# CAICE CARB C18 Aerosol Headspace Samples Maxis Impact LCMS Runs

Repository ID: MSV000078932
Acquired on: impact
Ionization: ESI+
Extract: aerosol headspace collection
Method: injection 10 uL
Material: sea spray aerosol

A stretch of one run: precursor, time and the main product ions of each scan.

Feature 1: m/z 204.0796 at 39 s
Product m/z Int. %
-----------------------
96.9927     12
101.0153    21
103.0584    12
119.0620    14
121.0203    17
131.0629    23
131.9843    13
132.0688    19
133.0778    24
138.9506    14
143.0557    13
144.0864    16
145.0093    13
145.0751    100
146.0771    17
157.0778    14
158.0809    12
161.0758    24
171.0533    12
175.0535    13
177.0033    15
189.1065    15

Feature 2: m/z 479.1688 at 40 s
Product m/z Int. %
-----------------------
96.0431     31
98.0512     17
126.0581    42
138.0533    100
139.0580    42
144.0664    28
145.0811    15
164.0117    16
166.0734    20
168.0670    29
169.0741    30
186.0807    26
187.0746    16
204.0910    43
205.0962    29
233.9356    14
255.0182    15
303.1505    15
318.9810    17
319.0556    16
330.9646    15
339.1253    15

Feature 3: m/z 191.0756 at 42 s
Product m/z Int. %
-----------------------
104.0484    4
131.0611    100
132.0662    14
145.0767    42
146.0783    4
173.0721    48
174.0744    6

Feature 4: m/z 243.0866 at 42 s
Product m/z Int. %
-----------------------
90.0116     15
96.0530     13
98.9454     13
98.9757     69
99.0344     15
110.0228    57
117.0565    28
127.0495    100
129.0627    14
132.9572    13
133.0184    15
139.0727    15
139.9747    13
140.9080    13
149.9553    16
162.0289    13
163.0219    20
172.1011    13
183.0063    16
184.0139    13
186.0780    14
218.8664    14

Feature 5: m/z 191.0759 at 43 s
Product m/z Int. %
-----------------------
104.0488    7
119.0602    3
131.0613    100
132.0657    17
145.0766    42
146.0798    6
173.0723    44
174.0762    5

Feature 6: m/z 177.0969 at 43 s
Product m/z Int. %
-----------------------
118.0527    3
119.0605    7
131.0609    34
132.0684    26
133.0740    5
144.0680    4
145.0762    9
159.0928    100
160.0948    12
175.1238    5

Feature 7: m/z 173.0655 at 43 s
Product m/z Int. %
-----------------------
63.0861     4
82.9646     3
101.9670    3
105.0524    4
108.0287    3
119.0601    11
119.8854    3
130.9969    3
131.0591    54
132.0681    100
145.0760    24
146.0846    5
147.0592    5
157.0792    5
158.0606    3
158.0834    4
159.0932    7

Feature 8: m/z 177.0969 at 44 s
Product m/z Int. %
-----------------------
104.0482    4
118.0527    5
119.0605    11
131.0607    38
132.0684    32
133.0731    6
145.0758    8
158.0829    3
159.0929    100
160.0948    10
175.1231    5

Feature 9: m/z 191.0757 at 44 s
Product m/z Int. %
-----------------------
104.0486    4
119.0603    8
131.0607    100
132.0655    17
133.0727    3
135.0542    10
145.0765    40
146.0794    9
173.0720    53
173.1064    13
174.0751    8

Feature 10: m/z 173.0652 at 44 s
Product m/z Int. %
-----------------------
90.9099     3
103.1108    3
119.0597    6
131.0604    37
132.0680    100
133.0716    14
145.0763    24
146.0833    6
157.0861    3
158.0789    4
159.0913    13

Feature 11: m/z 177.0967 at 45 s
Product m/z Int. %
-----------------------
98.9725     5
104.0483    4
118.0534    5
119.0605    15
131.0602    66
132.0683    75
133.0729    11
145.0774    15
146.0823    6
157.0800    4
158.0846    8
159.0928    100
160.0948    11
175.1232    19

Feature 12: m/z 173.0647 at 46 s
Product m/z Int. %
-----------------------
46.9294     3
86.0910     3
92.0462     6
94.0638     4
98.9739     3
101.0973    4
104.0486    4
114.9467    3
119.0600    14
131.0605    47
132.0687    100
132.9650    5
133.0753    4
142.9596    3
145.0764    49
146.0806    7
147.0963    3
153.0023    3
158.0840    4

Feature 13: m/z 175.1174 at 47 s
Product m/z Int. %
-----------------------
92.0483     7
104.0493    3
118.0507    3
119.0621    8
131.0605    44
132.0680    100
133.0731    9
145.0768    61
146.0794    9
158.0790    3
159.0916    38
160.1012    4

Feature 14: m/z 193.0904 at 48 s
Product m/z Int. %
-----------------------
84.0659     3
104.0487    21
105.0492    5
131.0600    100
132.0642    26
132.9554    4
133.0635    5
134.0945    3
150.0909    4
160.1212    3
164.0762    4
173.0719    7
173.1085    7
179.0824    5
191.1255    4

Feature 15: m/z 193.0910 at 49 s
Product m/z Int. %
-----------------------
83.0497     5
98.9808     6
104.0481    15
107.0717    6
114.9445    6
114.9659    5
122.0332    6
123.9696    6
127.0575    7
131.0605    100
131.8884    6
132.0624    14
145.0793    6
150.0916    8
150.1183    6
150.9689    6
155.0285    5
155.0458    6
160.1182    7
173.0679    6
174.0729    7
176.1065    6

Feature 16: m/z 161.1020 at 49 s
Product m/z Int. %
-----------------------
95.0479     7
98.9710     10
99.0462     9
103.0341    8
104.0073    7
104.0499    6
104.9973    7
106.0146    7
119.0572    23
124.0493    8
125.9816    7
131.0618    26
132.0673    100
133.0740    8
136.8233    8
139.0116    7
141.0235    9
143.0565    7
145.0093    8
145.0754    53
146.0803    44
154.9136    9

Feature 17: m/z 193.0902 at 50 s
Product m/z Int. %
-----------------------
46.9826     13
98.9752     14
104.0484    18
112.9908    16
122.0465    11
130.0542    14
131.0611    100
132.9540    21
133.0926    12
134.0671    13
140.9458    13
141.9605    11
142.9584    31
145.0430    17
145.0766    12
147.0522    12
151.0643    11
156.0654    13
171.0150    12
176.0683    14
176.1080    15
179.0893    13

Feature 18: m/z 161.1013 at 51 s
Product m/z Int. %
-----------------------
98.9803     20
101.0155    10
103.0039    10
103.9527    8
113.9809    11
115.0577    12
118.0505    12
119.0596    24
121.9609    10
131.0609    55
132.0676    100
133.0077    11
133.0650    10
133.0687    9
133.0774    15
136.9980    11
137.0620    11
143.0573    10
144.0604    10
145.0771    46
146.0817    34
159.0905    10

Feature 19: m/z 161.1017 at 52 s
Product m/z Int. %
-----------------------
67.9140     11
72.9181     13
82.9628     10
98.9728     11
99.9777     11
102.0373    10
104.9139    11
105.0504    14
119.0312    13
121.0095    10
130.0428    9
130.0632    10
131.0600    52
131.0810    13
132.0660    100
133.0667    18
142.1025    9
145.0094    10
145.0771    45
146.0824    19
148.0714    10
159.0960    9

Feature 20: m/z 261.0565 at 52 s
Product m/z Int. %
-----------------------
98.9738     100
112.9914    14
116.9821    28
119.0585    20
121.9585    18
122.0596    20
123.9077    15
125.0659    17
133.0997    19
150.0648    23
158.0101    27
159.0908    24
159.9749    14
160.9574    14
163.0658    18
168.0011    15
175.0311    22
183.1005    15
189.1037    29
201.0419    22
201.1189    14
215.1263    15

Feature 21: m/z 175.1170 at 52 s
Product m/z Int. %
-----------------------
98.9764     6
118.0541    3
119.0597    28
131.0609    29
132.0687    100
133.0713    10
145.0777    17
159.0923    57
160.0954    3

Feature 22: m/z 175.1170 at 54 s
Product m/z Int. %
-----------------------
98.9738     4
119.0593    17
131.0595    28
132.0681    100
133.0707    8
145.0770    17
146.0828    5
159.0919    13

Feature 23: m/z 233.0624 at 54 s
Product m/z Int. %
-----------------------
115.0120    16
119.0612    41
131.0335    11
131.0591    63
132.0676    25
132.9592    28
145.0753    11
154.0678    14
156.0684    13
157.0756    38
161.1058    14
169.0786    37
170.0748    11
171.0513    11
171.0927    100
173.1138    32
175.0012    12
175.0866    79
176.0953    15
189.1026    31
199.0874    82
217.0993    38

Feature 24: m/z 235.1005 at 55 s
Product m/z Int. %
-----------------------
98.9734     6
119.0598    15
131.0608    48
132.0683    27
132.9561    13
133.0707    6
145.0780    9
156.0703    39
157.0759    25
158.0820    6
169.0771    29
170.0797    7
171.0921    79
172.0954    14
173.1094    15
175.0870    100
176.0910    9
181.0772    9
189.1049    7
199.0869    72
200.0930    13
217.0992    41

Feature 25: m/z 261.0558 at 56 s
Product m/z Int. %
-----------------------
98.9741     100
112.9851    10
118.0267    10
126.9657    13
132.9536    10
142.9501    17
143.0000    11
144.9854    10
145.9664    10
150.9694    11
154.0150    11
154.0397    11
155.0186    10
158.9949    12
162.9897    14
172.9956    20
185.0133    10
188.0770    10
191.0065    12
207.0909    10
225.1059    17
234.9406    10

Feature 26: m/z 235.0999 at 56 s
Product m/z Int. %
-----------------------
98.9700     10
112.9868    10
119.0651    11
130.0607    7
131.0604    22
132.0693    13
133.0728    9
142.9525    9
145.0770    15
155.0976    7
156.0672    35
158.0806    11
169.0743    25
171.0329    10
171.0928    100
172.0940    12
175.0872    67
176.0864    9
189.1009    15
199.0868    46
217.0952    24
217.1314    9

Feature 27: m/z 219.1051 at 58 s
Product m/z Int. %
-----------------------
98.9744     34
104.0477    16
107.0120    15
116.9866    23
119.0616    29
128.0097    14
132.0757    15
133.0832    15
134.9364    13
134.9918    14
143.0594    14
145.0734    100
159.0946    14
160.1322    15
161.0052    13
173.0439    16
175.0219    14
185.0709    14
186.0316    17
201.1008    18
203.1232    14
217.1016    13

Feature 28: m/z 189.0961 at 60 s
Product m/z Int. %
-----------------------
104.0486    8
119.0600    12
131.0606    100
131.0876    3
132.0683    86
132.9589    3
133.0721    7
145.0428    4
145.0760    61
146.0832    11
150.9677    5
156.0692    11
157.0783    6
159.0914    5
168.0736    3
169.0744    4
171.0936    15
173.1180    4

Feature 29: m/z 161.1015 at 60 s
Product m/z Int. %
-----------------------
94.1139     10
98.9737     8
99.9072     10
100.0822    9
102.9737    12
110.0911    10
117.0415    9
119.0549    10
121.0031    7
129.0380    9
131.0590    26
132.0681    100
132.9917    8
133.0353    8
133.0949    10
134.9390    7
137.0214    9
145.0398    10
145.0766    40
146.0815    18
147.0812    7
149.0825    8

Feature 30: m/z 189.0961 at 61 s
Product m/z Int. %
-----------------------
104.0473    8
119.0603    18
131.0602    100
132.0679    68
133.0714    9
145.0772    52
146.0815    16
147.0889    3
156.0677    6
171.0959    10
173.1054    7

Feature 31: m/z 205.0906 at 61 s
Product m/z Int. %
-----------------------
118.0594    4
131.0606    17
132.0680    25
133.0725    5
145.0778    3
159.0926    100
160.0947    11
187.0874    51
188.0910    7

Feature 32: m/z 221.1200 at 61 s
Product m/z Int. %
-----------------------
98.9752     33
119.0594    17
131.0584    91
132.0673    75
144.0705    34
145.0764    99
146.0798    18
156.0652    17
158.0882    33
159.0982    21
161.0714    19
163.0227    17
169.0784    31
170.0824    31
171.0920    24
172.0980    74
173.1083    100
174.0781    25
175.0862    46
185.1068    85
190.1143    21
203.1183    63

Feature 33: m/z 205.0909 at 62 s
Product m/z Int. %
-----------------------
119.0614    4
131.0606    26
132.0693    37
133.0725    5
145.0770    4
159.0928    100
160.0954    16
187.0876    52
188.0897    6

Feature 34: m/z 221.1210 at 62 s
Product m/z Int. %
-----------------------
98.9737     14
115.0063    17
119.0620    21
131.0596    60
132.0683    70
141.0211    14
144.0684    14
145.0764    70
156.0672    15
157.0761    14
158.0820    36
159.0486    15
169.0772    21
170.0849    37
171.0894    28
172.0983    33
173.1087    100
175.0882    34
175.1199    21
185.1076    55
203.1215    50
204.1174    14

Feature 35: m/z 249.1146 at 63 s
Product m/z Int. %
-----------------------
119.0607    9
120.0597    4
131.0624    4
132.0707    6
136.0824    3
145.0741    3
156.0682    4
157.0793    4
166.9986    4
169.0783    15
170.0847    32
171.0893    11
172.0981    3
177.1093    5
183.0918    3
185.1078    100
186.1142    16
198.0768    5
213.1012    29
214.1064    8
231.1164    19

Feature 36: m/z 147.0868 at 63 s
Product m/z Int. %
-----------------------
92.0485     3
104.0491    4
119.0610    11
131.0607    53
132.0685    100
133.0708    10

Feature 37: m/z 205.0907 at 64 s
Product m/z Int. %
-----------------------
96.9959     4
111.0424    3
119.0618    6
131.0597    14
132.0698    27
133.0704    13
145.0787    6
159.0925    100
160.0959    10
163.0162    4
173.1077    4
187.0877    45
188.0923    6

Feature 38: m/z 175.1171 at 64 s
Product m/z Int. %
-----------------------
104.0482    4
111.0508    4
119.0606    10
131.0593    22
132.0679    100
133.0717    14
145.0759    23
146.0804    7
159.0874    3

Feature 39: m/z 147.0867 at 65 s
Product m/z Int. %
-----------------------
104.0504    3
119.0603    6
131.0613    44
132.0688    100
133.0696    11

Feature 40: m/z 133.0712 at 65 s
Product m/z Int. %
-----------------------
49.9579     13
53.9087     12
58.9314     13
91.0352     17
92.0462     62
96.9909     11
97.0046     12
97.9687     14
105.0464    16
106.0608    14
106.9629    15
111.0440    13
115.0087    12
115.9725    15
118.0505    100
118.1110    13
119.0466    10
126.8560    16
131.0596    23

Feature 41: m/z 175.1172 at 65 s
Product m/z Int. %
-----------------------
98.9725     4
119.0622    5
131.0604    35
132.0679    100
133.0728    15
145.0759    16
146.0830    11
159.0898    3
167.0001    4

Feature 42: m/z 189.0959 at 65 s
Product m/z Int. %
-----------------------
96.9556     7
104.0475    10
105.0546    7
111.0442    7
111.0803    8
112.9979    8
113.0275    8
114.0064    9
115.0019    8
119.0605    100
120.0647    22
131.0630    33
132.0671    26
132.9573    18
141.0237    9
145.0788    16
146.0411    7
146.0786    28
157.0754    7
158.0842    7
159.0932    11
169.0779    7

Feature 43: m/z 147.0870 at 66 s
Product m/z Int. %
-----------------------
119.0603    14
131.0611    41
132.0688    100
133.0724    6

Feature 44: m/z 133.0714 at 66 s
Product m/z Int. %
-----------------------
52.0127     16
61.9806     16
68.9093     16
73.0780     22
75.8771     18
85.0627     14
91.0372     17
92.0485     100
93.0533     31
96.9948     14
104.0156    15
114.0871    14
116.0518    14
116.9364    13
116.9834    13
118.0526    75
131.0603    69

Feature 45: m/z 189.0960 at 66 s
Product m/z Int. %
-----------------------
56.9663     11
92.0498     12
104.0517    10
104.9916    12
115.0172    11
118.0544    14
118.9945    12
119.0608    100
120.0650    23
131.0623    28
132.0659    45
133.0739    36
142.9596    12
145.0400    11
145.0785    38
146.0814    12
150.0333    13
152.0766    12
159.0950    18
160.1049    12
169.0107    17
171.0964    13

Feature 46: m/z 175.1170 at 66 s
Product m/z Int. %
-----------------------
98.9763     4
119.0604    9
131.0609    26
132.0684    100
133.0718    10
145.0754    23
146.0854    6
159.0915    4

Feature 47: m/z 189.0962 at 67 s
Product m/z Int. %
-----------------------
100.9894    9
109.0647    9
116.0495    9
118.0538    9
119.0596    100
127.1382    9
131.0597    24
132.0678    38
133.0736    41
144.0531    10
145.0720    32
150.9682    9
151.0115    9
156.0687    11
159.0911    47
160.0923    10
161.1315    9
167.0436    10
168.0578    9
172.9969    10
173.1147    9
185.0268    11

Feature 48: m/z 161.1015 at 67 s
Product m/z Int. %
-----------------------
92.0493     7
98.9750     8
101.0113    8
104.0501    9
117.0457    12
119.0574    9
120.0641    7
121.0029    9
122.0269    10
126.0463    8
130.0564    9
131.0588    59
132.0679    100
133.0726    8
137.9048    7
144.0578    7
145.0756    31
145.9112    9
146.0829    13
148.0230    7
151.0237    7
159.0958    10

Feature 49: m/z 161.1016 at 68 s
Product m/z Int. %
-----------------------
98.9778     13
102.9977    8
112.9914    10
116.0088    10
118.0460    10
119.0586    11
120.0662    8
124.0250    7
129.0445    10
130.0880    6
131.0608    32
131.9615    9
132.0686    100
132.9983    9
133.0766    18
143.0546    7
145.0381    10
145.0774    35
146.0456    9
146.0857    24
147.0893    9
159.0932    7

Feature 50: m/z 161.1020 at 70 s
Product m/z Int. %
-----------------------
67.9845     13
75.0185     11
82.9916     14
94.1119     11
98.9709     13
104.0457    10
118.0504    11
119.0562    14
121.0642    10
131.0624    40
131.1017    9
131.8793    12
132.0687    100
133.0661    24
134.8349    12
144.0555    11
145.0756    47
145.0965    11
146.0813    16
148.0763    12
157.8666    10
158.0215    9

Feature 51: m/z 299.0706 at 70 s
Product m/z Int. %
-----------------------
54.9519     13
111.0398    11
119.0660    12
123.0148    17
123.0349    19
126.0017    11
133.0810    12
140.0311    12
141.0252    15
142.0338    11
143.0072    13
158.0065    11
158.9654    11
159.0461    11
169.0169    100
169.0745    11
171.0606    15
182.9983    13
187.0295    32
188.0406    17
205.0417    22
214.9531    12

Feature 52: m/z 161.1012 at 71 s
Product m/z Int. %
-----------------------
91.0428     8
92.0476     10
98.9747     17
101.0074    11
104.0479    27
105.0097    10
105.0505    10
110.9755    10
113.0528    9
119.0615    31
119.0834    9
120.0632    15
123.0110    11
131.0619    57
132.0679    100
133.0681    14
141.0166    8
145.0778    40
146.0831    40
147.0874    8
151.0141    10
159.1009    8

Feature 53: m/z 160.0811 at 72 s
Product m/z Int. %
-----------------------
85.8938     8
96.9908     11
97.0084     8
102.1358    9
103.9242    9
104.0482    36
105.0499    10
107.0430    9
113.0612    8
118.0483    8
119.0619    66
120.0589    17
121.0060    8
124.9904    8
125.0282    11
131.0607    69
132.0692    100
133.0751    15
141.0449    10
145.0765    30
146.0879    17
146.1083    15

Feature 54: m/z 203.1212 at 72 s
Product m/z Int. %
-----------------------
92.0478     7
106.0650    3
118.0527    3
119.0592    20
131.0600    9
132.0680    15
133.0761    100
134.0782    8
145.0764    4
147.0934    6
158.0741    6
159.0798    8
160.0887    4
174.1024    17

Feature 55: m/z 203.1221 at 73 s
Product m/z Int. %
-----------------------
92.0485     6
106.0651    7
118.0531    6
119.0608    25
131.0598    12
132.0675    15
133.0762    100
134.0780    8
145.0740    5
147.0932    9
158.0712    5
159.0785    5
174.1028    18

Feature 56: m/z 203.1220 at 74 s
Product m/z Int. %
-----------------------
92.0476     6
104.0476    4
116.0459    4
118.0549    7
119.0591    25
120.0663    3
124.0448    3
131.0596    16
132.0666    20
133.0765    100
134.0785    12
147.0908    15
157.0763    5
158.0689    7
159.0816    8
160.0817    5
163.0347    5
174.1037    27
175.1038    8
187.0228    4

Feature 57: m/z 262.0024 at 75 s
Product m/z Int. %
-----------------------
98.9741     100
116.9860    28
121.0027    16
129.0363    18
130.0743    17
133.0716    26
137.0187    18
138.0215    17
140.0062    20
145.0093    17
145.0754    17
147.0928    17
157.9954    21
159.0011    29
162.9793    21
175.0219    19
190.0510    17
195.0149    16
199.0792    18
204.0737    17
212.0446    21
214.9270    20

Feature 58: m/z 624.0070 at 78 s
Product m/z Int. %
-----------------------
455.9849    4
475.9959    3
477.9915    4
540.0068    14
558.0179    4
622.0282    100

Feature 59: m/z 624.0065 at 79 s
Product m/z Int. %
-----------------------
393.9785    3
477.9907    6
540.0039    13
558.0164    5
622.0287    100

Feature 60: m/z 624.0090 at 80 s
Product m/z Int. %
-----------------------
331.9532    4
393.9727    5
413.9759    4
415.9740    5
475.9975    4
477.9883    8
540.0048    12
558.0135    4
622.0298    100

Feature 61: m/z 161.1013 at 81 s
Product m/z Int. %
-----------------------
53.9729     8
92.0493     8
98.9753     15
103.0240    7
103.9525    8
104.0499    8
104.9939    9
107.0265    11
107.0532    9
114.9424    12
115.0426    8
119.0073    10
119.0597    24
131.0617    30
132.0676    100
133.0350    8
144.0649    8
145.0772    29
146.0833    21
147.0978    8
158.0790    9
159.0877    8

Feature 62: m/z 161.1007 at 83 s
Product m/z Int. %
-----------------------
50.0240     7
75.0410     7
90.0928     8
91.0390     7
92.0590     9
95.0672     9
98.9750     9
104.0534    13
109.0191    7
115.9768    7
119.0619    13
131.0604    32
132.0685    100
133.0740    9
138.0265    8
143.0644    9
145.0765    23
146.0812    37
147.0811    8
155.0336    8
158.8151    9
159.0901    26

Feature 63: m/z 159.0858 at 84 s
Product m/z Int. %
-----------------------
95.0481     11
97.9924     7
98.8921     11
98.9735     23
104.0450    13
107.0864    11
114.0510    11
114.9448    11
118.0539    17
119.0586    25
120.9943    9
131.0625    38
132.0681    100
133.0766    11
136.1220    12
144.0628    11
145.0072    10
145.0754    29
146.0772    19
146.0980    13
147.0816    19
157.0745    8
